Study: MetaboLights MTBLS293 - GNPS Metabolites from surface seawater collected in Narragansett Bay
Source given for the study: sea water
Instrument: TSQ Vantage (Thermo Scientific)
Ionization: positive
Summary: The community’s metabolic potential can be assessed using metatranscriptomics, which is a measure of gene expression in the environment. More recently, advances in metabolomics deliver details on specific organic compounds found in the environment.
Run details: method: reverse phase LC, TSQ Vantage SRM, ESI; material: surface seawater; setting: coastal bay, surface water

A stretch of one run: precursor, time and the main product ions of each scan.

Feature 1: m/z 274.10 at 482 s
Main peaks | 196.128,227.809,232.782,239.052,257.086
Other peaks | 146.163,157.928,191.040,213.193,230.038,231.995,237.800,241.052,243.205,246.108,256.073

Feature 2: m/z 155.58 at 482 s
Main peaks | 72.926,94.966,108.996,113.936,136.902,138.115
Other peaks | 81.077,97.091,98.123,98.881,111.000,112.929,127.088

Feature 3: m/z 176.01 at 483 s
Main peaks | 118.067,129.825,133.103,154.977,158.068,158.951,167.012
Other peaks | 72.875,77.029,86.067,87.049,93.916,104.956,117.034,133.963,145.035,148.111

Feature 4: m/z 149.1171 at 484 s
Main peaks | 72.915,73.900,105.916,118.025,131.952
Other peaks | 58.894,117.109,122.025

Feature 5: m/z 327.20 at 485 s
Main peaks | 132.960,177.057,221.041
Other peaks | 239.131,265.172,283.195,309.105

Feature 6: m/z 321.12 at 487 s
Main peaks | 156.197,261.044,274.911,284.992,303.008
Other peaks | 109.997,148.956,165.056,190.970,204.985,208.895,277.004,279.221,279.886,285.696,303.914,308.143,313.245

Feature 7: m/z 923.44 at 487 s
Main peaks | 616.483,674.292,688.026,692.382,735.501,788.234,806.147,887.942,888.459,905.370,906.225
Other peaks | 391.117,472.160,514.198,585.451,621.498,629.321,656.297,744.836,771.199,789.164,817.045,860.503,878.503

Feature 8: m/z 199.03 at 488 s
Main peaks | 68.884,78.895,80.929,82.977,93.021,94.956,96.988,99.939,106.960,110.978,113.929,121.038,157.862,180.123,181.129
Other peaks | 66.985,71.030,71.930,83.872,84.929,85.935,93.991,96.073,98.054,109.954,124.043,124.999,128.083,135.076,138.067,139.182,156.206,160.992,161.960,163.074,178.045

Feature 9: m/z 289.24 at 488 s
Main peaks | 107.126,145.191,229.166,242.858,247.805,271.013,271.835
Other peaks | 143.067,179.029,189.035,191.967,220.903,221.872,231.186,254.088,265.074

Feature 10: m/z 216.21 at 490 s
Main peaks | 174.905,199.047
Other peaks | 124.918,170.089,170.938,181.119,188.026,198.098,207.099

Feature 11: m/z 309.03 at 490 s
Main peaks | 262.981,267.868,272.939,291.115,292.046
Other peaks | 184.075,220.181,245.917,249.063,250.094,253.305,254.033,255.067,264.201,267.080,270.918,289.153,300.069

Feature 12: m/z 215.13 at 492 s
Main peaks | 169.015,173.055,173.944,186.885,197.137,198.195
Other peaks | 67.004,83.009,97.045,105.083,109.087,132.998,141.057,144.836,149.033,154.928,157.879,161.166,170.959,172.217,179.062,183.231

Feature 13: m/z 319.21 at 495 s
Main peaks | 171.126,278.053,301.295
Other peaks | 141.040,257.196,259.283,273.023,274.193,277.164,282.989

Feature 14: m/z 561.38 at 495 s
Main peaks | 171.222,375.230,412.057,499.759,525.440,529.665,531.245,543.082,543.951,552.258
Other peaks | 310.137,313.921,383.114,413.029,415.034,430.284,455.926,472.328,483.781,499.064,506.123,524.782,536.802,544.479

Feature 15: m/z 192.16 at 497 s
Main peaks | 119.021,149.957,150.869,174.073
Other peaks | 148.939,167.854,169.057,175.134

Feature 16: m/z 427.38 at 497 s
Main peaks | 128.831,269.083,287.073
Other peaks | 148.961,251.190,301.223,331.127,345.965,363.974,380.907,383.112,390.890,392.285,408.807,409.349,410.306,421.065

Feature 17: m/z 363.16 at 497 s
Main peaks | 305.158
Other peaks | 278.907,306.144,317.114,344.952

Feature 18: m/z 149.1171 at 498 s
Main peaks | 72.921,130.957
Other peaks | 117.009

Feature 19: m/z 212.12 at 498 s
Main peaks | 93.902,118.984,195.022
Other peaks | 194.028

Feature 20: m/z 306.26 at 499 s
Main peaks | 288.991
Other peaks | 144.909,288.250

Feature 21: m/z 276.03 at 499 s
Main peaks | 234.855,258.023
Other peaks | 162.062,166.893,215.987,233.971,241.064,252.303,266.226,276.029

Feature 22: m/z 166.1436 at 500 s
Main peaks | 149.051
Other peaks | 120.032,124.086,124.971,146.112,148.013

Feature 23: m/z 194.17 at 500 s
Main peaks | 135.002,152.855
Other peaks | 57.976,99.908,149.112,151.941,166.143,176.148

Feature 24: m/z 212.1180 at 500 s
Main peaks | 93.938,94.950,118.963,119.979,195.083,196.079

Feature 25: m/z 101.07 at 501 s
Main peaks | 58.942
Other peaks | 58.035,72.945,74.083,82.964

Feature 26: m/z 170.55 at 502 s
Main peaks | 88.928
Other peaks | 71.968,128.053,152.091

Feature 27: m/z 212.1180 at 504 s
Main peaks | 93.929,94.925,118.934,119.917,120.953,196.090,197.027
Other peaks | 95.989,158.100,172.876

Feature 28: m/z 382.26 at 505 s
Main peaks | 212.080,364.089
Other peaks | 267.113,306.917,322.209,347.224,373.828

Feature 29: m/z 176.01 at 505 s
Main peaks | 130.003,133.831,134.872,148.081,155.156,157.883,158.957,168.964
Other peaks | 88.032,88.959,106.070,118.114,132.037,146.040,160.942,166.118

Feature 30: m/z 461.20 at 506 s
Main peaks | 212.035,213.225,422.710,442.331
Other peaks | 255.834,259.033,274.864,326.886,343.086,375.446,414.957,432.802,438.829,443.368

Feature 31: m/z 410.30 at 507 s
Main peaks | 278.914,392.028
Other peaks | 212.259,213.197,231.058,336.793,366.737,369.249,388.087,393.242

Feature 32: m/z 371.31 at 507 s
Main peaks | 110.841,129.062,147.025,174.952,236.122,240.815,259.154,283.104,325.006,336.132,353.174,354.168,363.320
Other peaks | 173.109,197.063,200.950,201.932,244.196,247.031,268.100,307.050,308.131,325.818,329.089,329.958,334.226,343.227,355.178

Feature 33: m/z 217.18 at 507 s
Main peaks | 73.001,111.105,126.948,128.917,145.055,154.920,165.214,170.926,172.168,173.055,174.918,175.858,192.894,199.133,200.075,204.792
Other peaks | 81.070,86.866,92.990,98.910,104.951,113.030,133.144,138.952,157.078,158.034,160.984,186.921,189.206,201.196,202.864,208.115,211.903

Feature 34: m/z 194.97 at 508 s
Main peaks | 153.877
Other peaks | 57.915,88.981,133.035,134.987,137.972,153.005,176.925

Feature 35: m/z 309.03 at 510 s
Main peaks | 262.997,267.843,291.006
Other peaks | 117.033,134.066,139.177,178.957,193.092,210.197,218.915,228.219,238.210,249.231,270.298,273.124,278.005,286.162,290.160,306.367

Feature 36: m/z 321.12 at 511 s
Main peaks | 149.078,156.113,260.979,274.895,280.187,285.023,312.267
Other peaks | 99.996,113.991,208.959,212.894,250.981,277.165,297.841,301.181,302.902,304.116

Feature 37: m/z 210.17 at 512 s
Main peaks | 168.822,182.088,193.031
Other peaks | 150.890,154.179,177.949,192.023,194.050,195.214

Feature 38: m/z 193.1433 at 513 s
Main peaks | 116.913,151.858
Other peaks | 135.063,175.020

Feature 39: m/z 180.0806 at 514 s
Main peaks | 139.843,162.936
Other peaks | 90.966,123.072,139.077,144.854,169.038,172.079

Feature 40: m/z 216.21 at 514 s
Main peaks | 170.000,171.177,174.805,197.943,199.168,216.206
Other peaks | 128.033,180.228,180.984,187.840,193.079,194.968,203.878,206.874
